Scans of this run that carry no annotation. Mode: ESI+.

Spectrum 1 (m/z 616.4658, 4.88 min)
117.091 : 538
175.132 : 300
233.173 : 316
243.942 : 181
245.937 : 219
246.922 : 181
269.938 : 294
290.932 : 331
291.215 : 225
333.953 : 228
413.976 : 206
599.446 : 316
600.466 : 238
616.470 : 1000

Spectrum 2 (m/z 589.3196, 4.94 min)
131.085 : 80
164.074 : 173
180.113 : 120
233.043 : 93
285.153 : 85
343.170 : 1000
383.015 : 80
447.103 : 85
450.202 : 80
465.224 : 123
535.606 : 85
568.775 : 85
587.302 : 155
589.319 : 269

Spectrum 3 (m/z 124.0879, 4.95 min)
84.958 : 41
94.030 : 47
105.045 : 39
112.039 : 32
113.957 : 41
124.088 : 1000

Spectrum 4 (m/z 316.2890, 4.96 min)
105.034 : 122
139.011 : 109
148.844 : 68
149.062 : 1000
150.061 : 179
157.009 : 75
232.955 : 78
260.236 : 70
265.138 : 83
280.249 : 65
293.097 : 99
308.078 : 88
311.664 : 70
316.289 : 205

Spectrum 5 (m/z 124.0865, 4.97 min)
83.058 : 73
107.063 : 93
124.090 : 1000

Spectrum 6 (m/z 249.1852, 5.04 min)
113.098 : 41
119.048 : 53
129.070 : 46
135.081 : 65
135.115 : 46
155.016 : 58
170.099 : 65
181.104 : 70
189.173 : 65
194.023 : 41
198.021 : 77
216.110 : 58
240.124 : 65
249.186 : 1000

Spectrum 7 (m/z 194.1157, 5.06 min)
95.051 : 134
121.032 : 118
131.029 : 82
133.095 : 118
135.043 : 95
136.087 : 183
141.000 : 78
149.065 : 173
150.075 : 91
162.005 : 82
166.064 : 88
167.071 : 1000
190.111 : 131
194.119 : 274

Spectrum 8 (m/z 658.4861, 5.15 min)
99.991 : 72
100.085 : 59
115.077 : 125
117.091 : 1000
140.044 : 72
157.125 : 72
158.120 : 68
175.135 : 388
176.138 : 127
233.176 : 321
291.219 : 153
292.232 : 68
368.891 : 63
655.400 : 74

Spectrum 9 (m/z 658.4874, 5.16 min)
99.083 : 102
117.092 : 896
135.110 : 104
157.118 : 79
165.150 : 86
175.112 : 72
175.137 : 1000
233.178 : 681
234.179 : 109
251.189 : 79
291.223 : 157
407.296 : 125
640.356 : 72
658.488 : 146

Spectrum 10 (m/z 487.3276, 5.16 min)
88.040 : 78
134.099 : 90
162.117 : 301
184.045 : 75
293.039 : 75
313.279 : 93
333.197 : 127
371.129 : 81
421.190 : 84
442.331 : 81
454.077 : 84
484.322 : 87
485.292 : 93
487.326 : 1000

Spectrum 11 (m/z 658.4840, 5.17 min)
99.081 : 85
115.075 : 127
117.091 : 949
175.133 : 1000
176.139 : 150
190.010 : 65
231.162 : 112
233.181 : 458
291.221 : 145
291.717 : 80
349.273 : 85
407.308 : 69
559.955 : 65
658.492 : 89

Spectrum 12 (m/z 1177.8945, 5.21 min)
339.273 : 39
357.283 : 1000
358.285 : 222
375.293 : 93
785.599 : 255
786.604 : 121
787.606 : 32

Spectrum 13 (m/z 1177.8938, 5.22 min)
243.214 : 33
357.224 : 34
357.283 : 1000
358.284 : 285
359.289 : 35
375.291 : 100
785.600 : 271
786.600 : 133
787.604 : 44

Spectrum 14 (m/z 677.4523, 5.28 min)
175.138 : 84
195.963 : 79
250.084 : 76
315.187 : 90
365.144 : 132
368.224 : 81
450.253 : 84
470.283 : 84
513.283 : 96
516.084 : 101
535.718 : 84
538.510 : 90
632.371 : 84
677.452 : 1000

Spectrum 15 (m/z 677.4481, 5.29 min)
109.030 : 53
117.089 : 44
141.994 : 37
169.080 : 47
179.013 : 44
214.929 : 37
340.196 : 39
389.315 : 39
394.241 : 44
455.290 : 39
504.335 : 63
536.945 : 39
674.523 : 45
677.449 : 1000

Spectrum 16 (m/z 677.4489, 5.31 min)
82.028 : 43
200.026 : 46
217.038 : 45
299.153 : 43
312.292 : 54
379.737 : 48
463.989 : 46
475.284 : 45
538.530 : 56
591.024 : 49
611.002 : 51
657.483 : 46
672.852 : 57
677.446 : 1000

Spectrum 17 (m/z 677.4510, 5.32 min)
133.974 : 44
176.979 : 49
271.113 : 44
275.040 : 46
307.076 : 48
365.145 : 65
435.063 : 60
487.198 : 51
487.355 : 43
538.535 : 99
599.852 : 48
641.700 : 66
674.330 : 56
677.445 : 1000

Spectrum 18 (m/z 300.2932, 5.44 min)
97.068 : 55
111.120 : 42
121.098 : 60
125.093 : 40
127.083 : 60
134.015 : 48
143.079 : 43
252.272 : 122
264.273 : 71
265.272 : 46
282.230 : 68
282.284 : 1000
283.222 : 78
283.287 : 138

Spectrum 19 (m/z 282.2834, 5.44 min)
83.083 : 54
97.102 : 81
115.999 : 63
124.089 : 72
149.130 : 63
158.026 : 69
217.101 : 72
235.957 : 63
238.096 : 54
239.989 : 72
252.268 : 123
255.091 : 69
258.165 : 60
282.280 : 1000

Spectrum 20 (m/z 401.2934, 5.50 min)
157.101 : 85
159.120 : 102
187.150 : 81
199.151 : 68
339.976 : 64
369.022 : 81
383.297 : 138
383.334 : 164
384.344 : 87
385.337 : 64
399.084 : 77
399.218 : 83
399.311 : 70
401.293 : 1000

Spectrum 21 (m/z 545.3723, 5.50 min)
113.072 : 45
185.112 : 59
247.047 : 52
295.039 : 57
307.300 : 48
349.020 : 56
357.204 : 74
436.003 : 61
439.250 : 57
479.228 : 77
495.044 : 70
504.335 : 48
510.531 : 54
545.371 : 1000

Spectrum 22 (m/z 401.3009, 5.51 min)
113.095 : 226
129.089 : 190
131.090 : 202
133.097 : 268
201.171 : 238
213.164 : 214
253.199 : 452
320.251 : 220
337.260 : 441
365.317 : 208
366.341 : 244
383.296 : 1000
384.335 : 280
399.241 : 208

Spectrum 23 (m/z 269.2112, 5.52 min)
84.043 : 75
117.994 : 62
123.122 : 69
137.130 : 75
147.053 : 78
152.026 : 75
153.095 : 75
153.133 : 109
159.019 : 65
182.108 : 87
211.049 : 62
222.063 : 78
238.153 : 93
269.213 : 1000

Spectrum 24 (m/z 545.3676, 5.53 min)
166.086 : 51
177.034 : 66
189.987 : 64
261.074 : 59
286.250 : 64
303.115 : 77
334.178 : 79
349.276 : 55
355.005 : 51
443.017 : 84
456.995 : 64
506.113 : 55
524.296 : 59
545.372 : 1000

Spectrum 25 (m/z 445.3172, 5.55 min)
121.042 : 102
171.025 : 83
176.014 : 130
178.044 : 89
264.883 : 86
310.934 : 86
334.112 : 102
376.160 : 95
384.701 : 79
401.192 : 95
401.264 : 95
410.678 : 83
419.255 : 114
445.318 : 1000

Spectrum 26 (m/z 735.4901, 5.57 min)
117.083 : 56
120.158 : 61
130.980 : 53
175.138 : 53
262.917 : 47
302.154 : 40
353.942 : 67
425.312 : 47
458.045 : 51
662.069 : 54
668.072 : 53
673.047 : 47
732.556 : 58
735.496 : 1000

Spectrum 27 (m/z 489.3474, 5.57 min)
133.111 : 102
162.114 : 108
167.103 : 83
175.958 : 83
280.021 : 98
365.153 : 92
399.003 : 83
425.343 : 86
442.194 : 191
446.042 : 98
454.536 : 89
466.015 : 89
469.348 : 89
489.343 : 1000

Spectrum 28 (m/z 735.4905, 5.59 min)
98.985 : 73
117.093 : 70
177.055 : 86
302.972 : 91
554.989 : 78
571.610 : 88
579.006 : 88
591.520 : 75
620.782 : 120
648.138 : 70
652.616 : 127
730.061 : 75
733.159 : 138
735.498 : 1000

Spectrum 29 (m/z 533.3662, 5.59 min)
130.029 : 647
176.044 : 912
211.975 : 677
233.029 : 853
240.015 : 1000
271.163 : 1000
273.064 : 853
317.171 : 677
330.199 : 794
385.050 : 706
408.140 : 677
410.488 : 706
416.869 : 853
530.463 : 735

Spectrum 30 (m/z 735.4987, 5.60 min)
159.010 : 509
184.078 : 1000
325.146 : 454
343.161 : 582
349.174 : 491
357.151 : 491
425.670 : 545
505.330 : 618
721.061 : 636
725.599 : 582
726.994 : 491
732.536 : 527
732.567 : 782
733.356 : 473

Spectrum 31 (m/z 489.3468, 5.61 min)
84.046 : 71
85.029 : 52
89.061 : 87
172.095 : 52
277.141 : 55
314.272 : 60
332.009 : 60
388.662 : 73
390.882 : 129
424.516 : 71
446.527 : 87
469.354 : 63
474.785 : 81
489.345 : 1000

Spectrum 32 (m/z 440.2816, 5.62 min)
95.087 : 64
155.012 : 62
216.067 : 72
268.266 : 163
269.266 : 78
276.060 : 66
281.182 : 64
299.260 : 1000
300.263 : 181
373.717 : 78
379.223 : 135
422.272 : 195
423.270 : 70
440.281 : 261

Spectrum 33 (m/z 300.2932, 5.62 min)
94.074 : 52
95.082 : 57
98.098 : 47
107.086 : 49
239.163 : 57
240.241 : 51
248.921 : 49
252.272 : 206
264.271 : 95
282.284 : 1000
283.286 : 307
284.265 : 64
284.300 : 54
300.292 : 150

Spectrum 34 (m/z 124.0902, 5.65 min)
123.080 : 41
123.096 : 149
123.953 : 41
123.991 : 37
124.039 : 93
124.087 : 1000

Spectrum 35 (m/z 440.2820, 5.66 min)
75.047 : 40
155.015 : 38
207.212 : 45
216.067 : 51
268.270 : 73
283.188 : 36
299.262 : 1000
300.267 : 195
301.264 : 78
379.228 : 92
380.238 : 42
422.265 : 141
423.269 : 57
440.281 : 509

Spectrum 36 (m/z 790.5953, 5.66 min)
117.091 : 199
175.114 : 134
184.075 : 199
186.029 : 151
250.994 : 145
257.137 : 156
320.096 : 156
481.026 : 140
557.770 : 151
558.229 : 156
773.565 : 247
787.339 : 156
787.668 : 151
790.604 : 1000

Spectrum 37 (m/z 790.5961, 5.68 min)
117.089 : 349
159.095 : 125
167.989 : 87
168.046 : 196
175.135 : 234
184.076 : 237
422.281 : 103
474.175 : 90
495.089 : 122
756.413 : 96
773.296 : 93
773.564 : 90
775.854 : 109
790.598 : 1000

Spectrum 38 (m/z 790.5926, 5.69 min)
115.077 : 96
117.091 : 136
117.108 : 99
136.922 : 105
175.131 : 198
233.171 : 152
234.178 : 93
262.895 : 93
291.208 : 105
382.232 : 118
773.572 : 322
774.581 : 133
788.569 : 118
790.597 : 1000

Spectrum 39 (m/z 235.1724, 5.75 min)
151.977 : 23
165.074 : 19
177.018 : 17
179.110 : 108
180.109 : 42
186.111 : 14
192.013 : 21
193.121 : 19
194.991 : 19
202.129 : 26
205.105 : 19
217.057 : 18
219.138 : 14
235.173 : 1000

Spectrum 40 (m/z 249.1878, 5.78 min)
95.086 : 31
137.062 : 62
147.053 : 42
190.102 : 26
193.091 : 60
193.138 : 96
249.190 : 1000

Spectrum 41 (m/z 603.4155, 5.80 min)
247.017 : 51
313.277 : 84
341.305 : 67
341.860 : 51
362.275 : 55
432.921 : 58
444.195 : 55
539.275 : 138
541.208 : 55
553.247 : 65
562.034 : 70
566.327 : 73
593.469 : 58
603.411 : 1000

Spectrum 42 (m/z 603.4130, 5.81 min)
121.104 : 62
155.094 : 62
199.163 : 56
261.257 : 62
284.845 : 69
297.848 : 71
309.899 : 56
341.306 : 148
482.693 : 62
547.330 : 108
559.145 : 67
561.374 : 121
577.066 : 71
603.413 : 1000

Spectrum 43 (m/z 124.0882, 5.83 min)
83.063 : 46
84.043 : 26
107.061 : 27
124.088 : 1000

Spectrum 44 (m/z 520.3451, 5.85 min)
104.112 : 131
125.001 : 196
177.093 : 69
184.076 : 991
185.080 : 83
247.018 : 71
253.028 : 74
337.270 : 83
387.822 : 83
489.023 : 85
517.340 : 104
517.369 : 104
518.328 : 104
520.346 : 1000

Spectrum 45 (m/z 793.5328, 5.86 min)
119.089 : 76
184.072 : 105
250.027 : 65
301.141 : 89
338.133 : 62
343.710 : 78
427.203 : 84
435.233 : 65
508.233 : 62
598.952 : 86
708.138 : 67
732.851 : 78
789.598 : 70
793.540 : 1000

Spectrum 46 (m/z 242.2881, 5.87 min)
99.052 : 47
123.041 : 49
147.040 : 43
158.104 : 34
159.120 : 75
173.928 : 45
205.115 : 58
205.950 : 56
218.129 : 47
219.132 : 66
219.978 : 47
229.135 : 66
237.031 : 92
242.287 : 1000

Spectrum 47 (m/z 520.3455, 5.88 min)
104.109 : 273
105.111 : 52
125.001 : 93
136.929 : 41
184.051 : 55
184.073 : 609
200.044 : 38
302.828 : 40
371.156 : 44
462.328 : 53
469.048 : 42
517.266 : 38
517.345 : 38
520.347 : 1000

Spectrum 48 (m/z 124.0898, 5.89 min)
83.062 : 67
106.071 : 51
109.040 : 28
124.089 : 1000

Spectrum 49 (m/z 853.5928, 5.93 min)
185.080 : 23
290.916 : 20
302.953 : 21
349.029 : 20
355.026 : 26
527.612 : 25
537.197 : 23
621.111 : 28
692.024 : 23
709.109 : 28
745.005 : 19
799.038 : 20
802.541 : 19
853.594 : 1000

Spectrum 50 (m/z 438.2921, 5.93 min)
155.008 : 101
223.085 : 91
251.114 : 108
264.272 : 125
265.284 : 115
269.040 : 98
299.262 : 168
309.190 : 104
377.364 : 118
419.734 : 125
423.281 : 101
426.182 : 94
436.293 : 138
438.296 : 1000

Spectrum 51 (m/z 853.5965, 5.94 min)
118.098 : 13
167.024 : 21
175.154 : 17
207.088 : 17
410.963 : 14
432.181 : 20
618.894 : 17
688.559 : 17
765.074 : 16
795.572 : 14
833.618 : 32
849.649 : 49
850.638 : 48
853.595 : 1000

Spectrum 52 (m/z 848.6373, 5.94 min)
117.090 : 461
118.089 : 186
159.136 : 162
246.025 : 174
431.724 : 144
454.339 : 144
484.072 : 144
671.592 : 144
715.123 : 180
724.960 : 222
735.123 : 150
786.149 : 162
806.942 : 150
848.647 : 1000

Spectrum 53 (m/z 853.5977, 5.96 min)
115.072 : 19
273.878 : 18
293.312 : 17
410.008 : 16
454.293 : 18
463.216 : 18
749.249 : 19
813.034 : 20
834.305 : 18
837.914 : 17
849.660 : 20
850.648 : 28
850.821 : 16
853.597 : 1000

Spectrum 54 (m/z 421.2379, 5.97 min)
146.983 : 84
155.012 : 24
167.219 : 19
179.001 : 20
203.048 : 32
221.058 : 52
234.015 : 29
242.284 : 18
288.916 : 20
298.138 : 17
321.146 : 122
384.450 : 22
419.190 : 118
421.240 : 1000

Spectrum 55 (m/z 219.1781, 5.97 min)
83.019 : 44
110.083 : 29
128.060 : 32
146.105 : 22
161.098 : 29
163.084 : 33
163.113 : 55
164.101 : 35
177.011 : 26
178.017 : 26
189.132 : 67
193.158 : 57
203.146 : 135
219.176 : 1000

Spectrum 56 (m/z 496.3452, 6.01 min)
86.098 : 51
104.109 : 50
125.004 : 38
184.077 : 1000
185.081 : 47
191.047 : 33
314.281 : 32
337.214 : 31
341.289 : 35
377.200 : 51
496.342 : 383

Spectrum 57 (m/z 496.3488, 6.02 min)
125.001 : 42
184.074 : 1000
185.077 : 85
195.100 : 32
222.167 : 36
313.262 : 37
439.246 : 42
478.334 : 39
479.334 : 38
496.347 : 557

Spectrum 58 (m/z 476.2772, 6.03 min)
121.050 : 58
198.081 : 64
313.278 : 246
419.239 : 62
425.347 : 72
432.789 : 62
433.235 : 358
434.244 : 80
440.032 : 60
443.363 : 80
458.422 : 84
473.317 : 72
473.350 : 60
476.280 : 1000

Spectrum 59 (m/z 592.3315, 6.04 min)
118.921 : 74
180.104 : 436
242.274 : 72
243.153 : 74
299.142 : 389
300.147 : 78
301.157 : 1000
302.160 : 84
303.172 : 461
343.168 : 442
344.179 : 117
466.258 : 134
573.497 : 70
589.313 : 158

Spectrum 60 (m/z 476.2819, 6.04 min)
246.058 : 58
313.280 : 222
337.280 : 154
339.270 : 58
339.296 : 137
343.155 : 62
370.369 : 60
415.240 : 72
416.232 : 65
433.234 : 462
434.245 : 119
443.357 : 67
473.302 : 102
476.280 : 1000

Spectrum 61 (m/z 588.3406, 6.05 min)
162.954 : 99
180.106 : 367
227.121 : 111
269.136 : 99
299.148 : 283
301.158 : 1000
302.170 : 151
303.172 : 506
343.167 : 343
466.239 : 130
467.230 : 105
522.047 : 120
586.316 : 135
588.336 : 307

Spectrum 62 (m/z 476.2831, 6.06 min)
120.969 : 67
146.003 : 54
164.012 : 67
313.280 : 57
314.283 : 71
339.292 : 91
368.216 : 56
387.918 : 61
415.227 : 86
433.238 : 452
434.246 : 151
473.312 : 57
474.296 : 61
476.279 : 1000

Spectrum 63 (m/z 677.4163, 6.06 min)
87.043 : 160
179.026 : 90
188.045 : 76
237.984 : 79
295.195 : 87
302.891 : 87
341.314 : 109
365.087 : 84
537.552 : 82
538.520 : 133
629.906 : 82
631.400 : 120
674.506 : 109
677.411 : 1000

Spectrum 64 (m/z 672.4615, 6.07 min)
87.044 : 480
184.074 : 169
203.133 : 230
265.012 : 291
359.298 : 216
384.252 : 169
510.690 : 176
540.998 : 189
573.348 : 209
631.413 : 331
649.083 : 203
669.329 : 683
670.336 : 480
672.463 : 1000

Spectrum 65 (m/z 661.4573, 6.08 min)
163.044 : 69
243.138 : 69
268.238 : 78
317.033 : 83
319.386 : 75
337.117 : 72
358.011 : 80
474.768 : 94
488.872 : 72
537.748 : 86
559.005 : 69
619.417 : 100
626.291 : 86
661.450 : 1000

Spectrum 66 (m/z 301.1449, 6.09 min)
86.061 : 38
111.118 : 34
154.953 : 34
176.147 : 26
213.115 : 43
235.244 : 38
242.273 : 38
245.081 : 38
283.115 : 43
283.260 : 27
284.302 : 31
299.096 : 33
299.349 : 31
301.145 : 1000

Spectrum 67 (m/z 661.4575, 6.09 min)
99.991 : 63
213.950 : 59
229.162 : 69
234.136 : 69
253.986 : 59
348.171 : 55
357.704 : 59
379.354 : 67
466.333 : 67
477.268 : 55
490.653 : 65
623.995 : 55
657.318 : 57
661.465 : 1000

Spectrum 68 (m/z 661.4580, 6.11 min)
157.124 : 40
170.029 : 44
199.023 : 34
217.039 : 49
270.977 : 42
365.139 : 44
400.218 : 57
493.445 : 53
555.090 : 40
572.516 : 47
616.986 : 55
641.499 : 40
656.281 : 64
661.453 : 1000

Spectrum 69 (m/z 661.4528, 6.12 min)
137.099 : 105
213.087 : 119
229.161 : 122
339.119 : 95
341.139 : 102
357.239 : 92
378.039 : 105
468.810 : 129
508.017 : 102
515.332 : 102
532.093 : 102
594.376 : 92
595.038 : 98
661.456 : 1000

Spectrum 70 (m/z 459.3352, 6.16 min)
116.108 : 91
146.113 : 87
151.971 : 101
217.121 : 97
245.239 : 84
285.239 : 134
315.288 : 84
410.939 : 107
425.323 : 94
456.301 : 87
456.749 : 107
457.140 : 148
457.316 : 185
459.333 : 1000

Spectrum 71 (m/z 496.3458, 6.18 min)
86.096 : 27
104.108 : 254
124.999 : 29
166.067 : 19
184.076 : 586
185.076 : 48
313.276 : 49
478.336 : 46
496.344 : 1000

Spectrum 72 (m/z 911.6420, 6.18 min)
126.064 : 42
220.985 : 44
247.728 : 50
423.889 : 56
471.546 : 40
473.176 : 40
480.769 : 54
595.177 : 50
701.025 : 43
766.883 : 42
818.907 : 44
907.674 : 67
907.726 : 40
911.638 : 1000

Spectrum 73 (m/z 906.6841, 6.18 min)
117.092 : 1000
147.116 : 397
175.133 : 746
273.175 : 428
349.268 : 444
454.299 : 920
482.940 : 444
491.075 : 428
498.290 : 571
545.366 : 587
574.369 : 444
604.422 : 444
845.020 : 476
897.394 : 651

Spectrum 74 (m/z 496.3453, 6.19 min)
86.098 : 21
104.108 : 220
125.000 : 62
184.076 : 451
185.079 : 24
186.084 : 15
313.274 : 19
478.334 : 25
496.346 : 1000

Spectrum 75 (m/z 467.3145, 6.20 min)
151.149 : 59
157.112 : 57
198.063 : 51
200.087 : 53
239.785 : 59
262.047 : 59
271.266 : 78
318.016 : 84
327.289 : 68
368.825 : 86
451.378 : 72
464.300 : 162
464.821 : 107
467.313 : 1000

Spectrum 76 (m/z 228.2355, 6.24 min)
85.101 : 107
88.077 : 68
90.976 : 62
149.098 : 82
171.082 : 99
186.094 : 54
187.037 : 107
206.071 : 93
212.086 : 59
228.235 : 1000

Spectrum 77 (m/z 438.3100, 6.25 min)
165.102 : 87
189.167 : 120
219.058 : 99
266.287 : 289
299.257 : 117
303.004 : 90
319.237 : 84
334.140 : 126
341.275 : 105
351.154 : 84
384.911 : 96
399.109 : 111
420.299 : 157
438.305 : 1000

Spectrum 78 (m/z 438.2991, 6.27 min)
85.104 : 254
239.141 : 246
266.289 : 1000
267.294 : 270
268.265 : 262
284.307 : 548
299.266 : 579
339.178 : 262
363.746 : 278
407.206 : 238
419.388 : 460
420.296 : 508
423.261 : 262
436.288 : 381

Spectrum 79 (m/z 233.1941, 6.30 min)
98.095 : 34
112.993 : 45
150.075 : 59
181.111 : 73
189.122 : 47
205.004 : 38
207.089 : 32
208.023 : 63
212.115 : 45
216.010 : 43
217.162 : 117
218.160 : 67
233.193 : 1000

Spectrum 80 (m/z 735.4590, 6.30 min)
86.098 : 92
172.107 : 95
184.074 : 342
203.132 : 169
230.147 : 92
257.082 : 98
382.952 : 92
444.921 : 98
573.363 : 119
608.060 : 108
689.460 : 190
732.920 : 115
733.553 : 258
735.461 : 1000

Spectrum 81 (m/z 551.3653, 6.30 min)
83.088 : 108
114.091 : 96
258.242 : 96
297.150 : 96
299.958 : 102
337.105 : 96
369.189 : 131
376.007 : 99
465.242 : 140
505.313 : 96
509.017 : 131
512.245 : 99
549.310 : 86
551.365 : 1000

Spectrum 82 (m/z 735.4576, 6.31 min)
131.085 : 36
184.054 : 48
281.944 : 36
301.080 : 41
311.188 : 44
380.182 : 36
637.293 : 44
689.424 : 67
689.461 : 71
690.434 : 61
728.907 : 58
731.497 : 46
732.572 : 58
735.456 : 1000

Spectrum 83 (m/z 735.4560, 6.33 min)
87.043 : 76
89.057 : 110
184.080 : 162
307.158 : 73
345.248 : 68
357.236 : 81
438.299 : 138
441.765 : 97
455.192 : 70
689.450 : 162
690.437 : 73
732.552 : 157
733.564 : 94
735.457 : 1000

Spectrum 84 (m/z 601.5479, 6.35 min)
153.130 : 32
163.151 : 34
167.147 : 35
195.180 : 33
247.246 : 76
265.256 : 138
266.259 : 51
283.268 : 1000
284.271 : 173

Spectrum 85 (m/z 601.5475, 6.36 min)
83.087 : 36
125.100 : 47
163.153 : 51
185.158 : 37
199.173 : 48
247.249 : 87
248.252 : 33
265.256 : 271
266.258 : 41
283.268 : 1000
284.271 : 323
341.312 : 39

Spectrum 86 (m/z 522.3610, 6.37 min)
104.107 : 208
105.111 : 34
125.002 : 79
131.077 : 21
151.145 : 22
184.075 : 668
185.079 : 21
339.306 : 54
344.008 : 25
370.153 : 21
504.344 : 36
519.338 : 26
519.397 : 25
522.362 : 1000

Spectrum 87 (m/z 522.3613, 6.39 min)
86.095 : 41
104.107 : 244
105.110 : 40
125.001 : 89
164.937 : 22
166.064 : 26
184.076 : 726
185.077 : 26
252.913 : 23
339.296 : 41
341.312 : 43
377.169 : 23
504.348 : 41
522.363 : 1000

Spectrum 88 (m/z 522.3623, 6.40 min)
86.096 : 64
104.109 : 391
125.001 : 77
179.190 : 35
184.075 : 901
185.081 : 43
313.278 : 32
341.326 : 33
421.274 : 34
450.089 : 28
505.360 : 30
520.331 : 29
522.361 : 1000

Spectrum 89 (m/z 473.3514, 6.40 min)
108.084 : 78
117.093 : 271
118.100 : 69
238.245 : 84
299.261 : 84
313.277 : 98
323.154 : 81
348.239 : 104
359.260 : 78
417.242 : 81
433.244 : 115
438.254 : 98
455.730 : 78
473.348 : 1000

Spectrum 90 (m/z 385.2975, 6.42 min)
171.010 : 56
196.975 : 50
225.047 : 54
249.151 : 52
256.120 : 50
295.243 : 48
307.235 : 61
322.949 : 48
325.246 : 56
341.200 : 63
343.248 : 74
356.982 : 78
361.810 : 52
385.298 : 1000

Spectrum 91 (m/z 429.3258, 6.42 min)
140.068 : 51
142.048 : 60
158.974 : 80
275.208 : 67
295.207 : 76
310.942 : 62
324.980 : 62
369.093 : 57
370.218 : 74
407.063 : 60
427.173 : 55
427.333 : 110
427.367 : 53
429.324 : 1000

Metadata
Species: Homo sapiens
Instrument: impact
Clinical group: healthy
Method: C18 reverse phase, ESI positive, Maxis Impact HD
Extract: ethanol-water (9:1)
Time: day 24
Material: feces
Dataset: Malawi Legume Study
Keywords: Stool, metabolomics
